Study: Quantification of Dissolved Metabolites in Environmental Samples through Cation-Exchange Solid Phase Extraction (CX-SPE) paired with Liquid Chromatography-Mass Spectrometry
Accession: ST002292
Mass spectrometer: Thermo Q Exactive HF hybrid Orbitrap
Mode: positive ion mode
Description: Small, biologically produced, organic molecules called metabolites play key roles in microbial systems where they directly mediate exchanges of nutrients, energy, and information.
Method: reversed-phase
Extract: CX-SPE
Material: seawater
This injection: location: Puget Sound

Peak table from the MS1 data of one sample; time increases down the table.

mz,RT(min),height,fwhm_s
301.880,0.66,3.3e5,2
546.615,0.66,2.9e5,2
270.798,0.66,2.6e5,2
390.709,0.66,2.4e5,2
210.888,0.66,2.3e5,2
486.659,0.66,2.2e5,1
442.723,0.66,2.1e5,2
606.570,0.66,1.9e5,2
446.671,0.66,1.9e5,2
322.849,0.66,1.9e5,2
415.800,0.66,1.8e5,2
498.685,0.66,1.6e5,2
500.682,0.66,1.6e5,2
608.568,0.66,1.5e5,2
328.756,0.66,1.5e5,2
199.939,0.66,1.3e5,3
214.836,0.66,1.3e5,2
782.443,0.66,1.3e5,1
777.488,0.66,1.2e5,1
504.630,0.66,1.2e5,1
324.846,0.66,1.1e5,1
552.606,0.66,1.1e5,1
148.926,0.66,1.1e5,3
161.983,0.66,1.1e5,2
544.618,0.66,1.0e5,1
533.715,0.66,1.0e5,1
386.779,0.66,8.6e4,2
390.799,0.67,4.7e5,2
493.064,0.67,4.3e5,2
380.770,0.67,4.1e5,2
384.764,0.67,3.8e5,2
148.935,0.67,3.7e5,2
278.893,0.67,3.7e5,3
150.014,0.67,3.6e5,3
460.783,0.67,3.5e5,1
326.805,0.67,3.3e5,2
440.726,0.67,3.0e5,2
394.793,0.67,3.0e5,2
458.786,0.67,3.0e5,1
495.061,0.67,2.8e5,2
